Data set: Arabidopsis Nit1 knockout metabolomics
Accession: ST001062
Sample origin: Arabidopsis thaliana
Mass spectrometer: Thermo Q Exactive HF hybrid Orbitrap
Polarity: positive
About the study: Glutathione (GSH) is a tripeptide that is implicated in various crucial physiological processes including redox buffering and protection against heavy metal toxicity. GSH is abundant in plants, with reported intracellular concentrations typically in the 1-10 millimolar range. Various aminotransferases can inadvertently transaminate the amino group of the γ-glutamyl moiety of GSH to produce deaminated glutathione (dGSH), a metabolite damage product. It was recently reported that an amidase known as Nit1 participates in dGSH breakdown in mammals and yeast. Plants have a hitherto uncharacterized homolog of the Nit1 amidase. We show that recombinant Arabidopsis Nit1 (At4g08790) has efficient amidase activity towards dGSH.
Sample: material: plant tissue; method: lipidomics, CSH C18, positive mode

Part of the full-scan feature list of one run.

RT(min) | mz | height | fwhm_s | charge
5.74 | 815.6340 | 3.6e5 | 6 | -
5.74 | 888.5713 | 3.3e5 | 4 | -
5.75 | 587.3388 | 4.0e5 | 3 | 1
5.76 | 547.3462 | 1.7e6 | 3 | -
5.76 | 788.5187 | 1.1e6 | 5 | 1
5.76 | 548.3486 | 9.7e5 | 3 | 1
5.76 | 767.6312 | 6.3e5 | 4 | 1
5.76 | 764.5325 | 3.4e5 | 5 | 1
5.77 | 850.6393 | 2.0e6 | 4 | 1
5.77 | 828.6569 | 1.4e6 | 4 | 1
5.77 | 515.4136 | 1.4e6 | 4 | 1
5.77 | 758.5701 | 9.0e5 | 4 | 1
5.77 | 769.4875 | 6.5e5 | 6 | 1
5.77 | 955.6347 | 5.5e5 | 4 | 1
5.77 | 796.5844 | 5.1e5 | 3 | 1
5.77 | 560.4723 | 5.0e5 | 4 | 1
5.77 | 186.1353 | 4.3e5 | 3 | -
5.77 | 838.6325 | 3.6e5 | 6 | 1
5.77 | 919.5589 | 1.4e6 | 4 | 1
5.78 | 236.1679 | 1.9e6 | 16 | -
5.78 | 537.3957 | 1.1e6 | 4 | 1
5.78 | 791.5664 | 9.2e5 | 3 | -
5.78 | 540.5359 | 8.7e5 | 3 | 1
5.78 | 834.6004 | 4.7e5 | 4 | 1
5.78 | 869.6111 | 4.6e5 | 5 | 1
5.78 | 537.5364 | 4.4e5 | 3 | 1
5.79 | 885.5537 | 1.7e6 | 9 | -
5.79 | 800.6175 | 1.1e6 | 4 | 1
5.79 | 979.6169 | 4.1e5 | 3 | 1
5.79 | 562.5181 | 3.4e5 | 2 | -
5.80 | 770.5707 | 3.4e6 | 4 | 1
5.80 | 993.6500 | 2.0e6 | 3 | 1
5.80 | 156.1134 | 9.5e5 | 26 | 1
5.80 | 792.5565 | 8.1e5 | 4 | 1
5.80 | 279.1528 | 6.5e5 | 11 | -
5.80 | 436.3426 | 5.8e5 | 14 | -
5.80 | 191.0707 | 4.2e5 | 7 | -
5.80 | 842.5919 | 1.7e6 | 5 | 1
5.80 | 366.2643 | 1.4e6 | 26 | -
5.80 | 868.6079 | 9.1e5 | 5 | -
5.80 | 478.3898 | 7.2e5 | 15 | -
5.80 | 988.6940 | 5.2e5 | 4 | 1
5.80 | 864.5735 | 4.7e5 | 5 | 1
5.82 | 451.3578 | 1.6e6 | 4 | -
5.82 | 551.4259 | 9.0e5 | 4 | 1
5.83 | 452.3629 | 9.0e5 | 4 | 1
5.85 | 629.4553 | 2.6e6 | 3 | 1
5.85 | 789.6163 | 1.3e6 | 3 | 1
5.85 | 671.4397 | 6.5e5 | 3 | 1
5.85 | 678.6035 | 4.7e5 | 3 | -
5.86 | 784.6614 | 2.0e6 | 3 | 1
5.86 | 335.2583 | 1.9e6 | 3 | 1
5.86 | 313.2739 | 1.9e6 | 3 | 1
5.86 | 573.4883 | 1.8e6 | 3 | 1
5.86 | 749.6246 | 1.7e6 | 3 | 1
5.86 | 152.1285 | 1.4e6 | 3 | -
5.86 | 662.5746 | 1.2e6 | 2 | 1
5.86 | 886.5573 | 1.2e6 | 9 | -
5.86 | 152.1325 | 9.2e5 | 2 | -
5.86 | 337.2742 | 7.8e5 | 3 | -
5.86 | 152.3793 | 5.4e5 | 2 | -
5.86 | 153.3673 | 5.3e5 | 3 | -
5.86 | 661.5512 | 4.6e5 | 2 | -
5.86 | 194.1214 | 4.5e5 | 3 | -
5.86 | 158.6324 | 4.3e5 | 2 | -
5.86 | 152.3833 | 3.7e5 | 2 | -
5.86 | 153.3712 | 3.5e5 | 2 | -
5.86 | 146.0636 | 3.4e5 | 12 | -
5.86 | 617.5153 | 1.5e6 | 2 | 1
5.86 | 655.4713 | 7.5e5 | 3 | 1
5.86 | 599.5040 | 5.6e5 | 3 | -
5.86 | 261.2219 | 3.6e5 | 1 | -
5.87 | 1165.0090 | 1.1e6 | 2 | 1
5.87 | 862.5116 | 3.4e5 | 2 | 2
5.87 | 1191.0235 | 3.3e5 | 2 | -
5.88 | 214.0708 | 3.6e5 | 10 | -
5.88 | 214.1089 | 3.1e5 | 9 | -
5.89 | 778.5909 | 3.6e6 | 4 | 1
5.89 | 707.4922 | 3.0e6 | 4 | -
5.89 | 736.5436 | 1.6e6 | 5 | 1
5.89 | 165.8606 | 1.5e6 | 4 | -
5.89 | 165.8651 | 9.8e5 | 4 | 2
5.89 | 170.1171 | 7.1e5 | 4 | -
5.89 | 731.4925 | 6.4e5 | 5 | 1
5.89 | 166.1114 | 6.4e5 | 4 | -
5.89 | 792.6069 | 5.0e5 | 3 | -
5.89 | 166.1159 | 4.5e5 | 4 | -
5.89 | 170.1217 | 4.5e5 | 4 | -
5.89 | 664.3916 | 3.8e5 | 3 | -
5.89 | 170.3680 | 3.3e5 | 3 | -
5.90 | 574.5178 | 3.0e6 | 5 | -
5.90 | 722.5309 | 6.9e5 | 4 | -
5.90 | 723.5098 | 6.5e5 | 2 | -
5.90 | 701.4112 | 5.8e5 | 3 | 1
5.90 | 607.3919 | 4.3e5 | 4 | 1
5.90 | 187.6365 | 3.9e5 | 5 | -
5.90 | 963.5888 | 3.8e5 | 4 | -
5.90 | 858.6154 | 3.2e5 | 3 | -
5.90 | 142.0042 | 3.4e5 | 12 | -
5.91 | 214.1485 | 3.1e5 | 17 | -
5.92 | 575.5215 | 1.2e6 | 5 | -
5.92 | 848.5058 | 6.2e5 | 5 | -
5.93 | 888.5717 | 3.3e5 | 5 | -
5.93 | 214.0804 | 1.6e6 | 31 | -
5.93 | 214.0325 | 3.5e5 | 3 | -
5.94 | 214.1021 | 1.5e6 | 25 | -
5.95 | 195.1577 | 3.2e5 | 16 | -
5.96 | 187.0578 | 7.5e5 | 32 | -
5.96 | 339.2898 | 3.5e6 | 3 | 1
5.96 | 612.5570 | 4.2e5 | 2 | -
5.96 | 420.8098 | 3.7e5 | 3 | -
5.97 | 577.5196 | 3.3e6 | 3 | 1
5.97 | 770.5709 | 2.9e6 | 3 | 1
5.97 | 802.6422 | 1.5e6 | 3 | 1
5.97 | 595.5303 | 1.3e6 | 3 | -
5.97 | 795.5392 | 1.1e6 | 3 | 1
5.97 | 903.5647 | 1.1e6 | 8 | 1
5.97 | 209.0811 | 5.9e5 | 9 | 1
5.97 | 191.0706 | 5.2e5 | 9 | -
5.97 | 847.5519 | 5.0e5 | 4 | 1
5.97 | 194.8879 | 4.8e5 | 3 | -
5.97 | 193.6491 | 3.8e5 | 3 | -
5.97 | 308.2077 | 3.7e5 | 16 | -
5.98 | 909.5382 | 3.6e6 | 3 | 1
5.98 | 891.5279 | 2.6e6 | 3 | 1
5.98 | 131.1625 | 1.6e6 | 11 | -
5.98 | 300.1450 | 1.3e6 | 42 | -
5.98 | 596.5278 | 1.2e6 | 3 | 1
5.98 | 931.5210 | 1.1e6 | 3 | 1
5.98 | 350.2547 | 9.0e5 | 15 | -
5.98 | 763.6054 | 7.1e5 | 4 | -
5.98 | 792.5539 | 7.1e5 | 3 | 1
5.98 | 837.5237 | 5.9e5 | 4 | 1
5.98 | 436.3426 | 5.9e5 | 12 | 1
5.98 | 247.1669 | 5.4e5 | 42 | -
5.98 | 796.5855 | 4.5e5 | 3 | 1
5.98 | 863.5119 | 4.4e5 | 4 | -
5.98 | 194.1215 | 4.3e5 | 11 | -
5.98 | 276.1992 | 3.8e5 | 13 | -
5.98 | 338.3422 | 3.7e5 | 7 | -
5.98 | 167.0340 | 3.6e5 | 2 | -
5.98 | 883.5163 | 3.2e5 | 3 | 2
5.98 | 324.2173 | 2.1e6 | 13 | 1
5.98 | 242.1209 | 7.0e5 | 43 | -
6.00 | 762.6017 | 1.2e6 | 4 | -
6.00 | 214.0709 | 3.2e5 | 4 | -
6.01 | 749.6242 | 3.5e6 | 4 | 1
6.01 | 660.5576 | 9.6e5 | 3 | 1
6.01 | 341.3058 | 4.8e5 | 4 | -
6.01 | 129.1024 | 4.4e5 | 39 | -
6.01 | 579.5326 | 4.1e5 | 6 | 1
6.01 | 812.6924 | 4.0e5 | 4 | 1
6.01 | 601.4815 | 3.9e5 | 3 | 1
6.02 | 925.5341 | 1.8e6 | 4 | 1
6.02 | 187.0618 | 9.6e5 | 15 | -
6.02 | 665.5126 | 4.8e5 | 4 | 1
6.02 | 947.5161 | 4.1e5 | 3 | 1
6.03 | 768.5786 | 3.5e6 | 3 | 1
6.03 | 796.6115 | 3.8e5 | 3 | 1
6.04 | 366.2643 | 1.2e6 | 14 | -
6.04 | 413.2668 | 1.1e6 | 6 | 1
6.04 | 188.0551 | 5.9e5 | 33 | -
6.04 | 932.6418 | 3.3e5 | 4 | 1
6.07 | 810.5994 | 2.0e6 | 3 | 1
6.07 | 782.6459 | 1.0e6 | 4 | 1
6.07 | 767.6349 | 9.0e5 | 3 | 1
6.07 | 478.3899 | 7.4e5 | 11 | 1
6.07 | 769.4881 | 6.6e5 | 8 | 1
6.07 | 764.5319 | 4.1e5 | 6 | 1
6.07 | 1001.6704 | 3.8e5 | 3 | 1
6.07 | 887.7296 | 3.5e5 | 4 | 1
6.07 | 654.6043 | 2.5e6 | 3 | 1
6.07 | 236.1679 | 1.9e6 | 13 | -
6.07 | 197.1508 | 7.0e5 | 3 | -
6.07 | 596.5099 | 6.2e5 | 3 | 1
6.07 | 583.4155 | 5.7e5 | 3 | 1
6.07 | 532.4404 | 5.0e5 | 5 | -
6.07 | 996.7168 | 5.0e5 | 3 | 1
6.07 | 210.6643 | 4.9e5 | 6 | -
6.07 | 880.6286 | 4.6e5 | 5 | 1
6.07 | 197.1566 | 4.2e5 | 3 | -
6.07 | 197.4017 | 3.5e5 | 3 | -
6.07 | 758.5701 | 3.4e5 | 4 | 1
6.07 | 214.1091 | 3.2e5 | 7 | -
6.07 | 210.6707 | 3.2e5 | 5 | -
6.08 | 969.6500 | 1.7e6 | 4 | 1
6.08 | 998.7218 | 5.9e5 | 3 | 1
6.08 | 367.2678 | 3.4e5 | 10 | -
6.08 | 304.2109 | 3.1e5 | 4 | -
6.09 | 964.6957 | 5.4e5 | 4 | 1
6.09 | 563.5201 | 3.6e5 | 3 | 1
6.09 | 258.0979 | 6.3e5 | 42 | -
6.09 | 852.6498 | 5.5e5 | 3 | 1
6.10 | 814.6334 | 2.5e6 | 4 | 1
6.10 | 805.5816 | 2.3e6 | 4 | 1
6.10 | 800.6252 | 1.6e6 | 5 | 1
6.11 | 135.0839 | 3.2e5 | 3 | -
6.12 | 907.5339 | 2.6e6 | 3 | 1
6.12 | 131.1631 | 1.4e6 | 2 | -
6.12 | 891.5287 | 5.8e5 | 3 | -
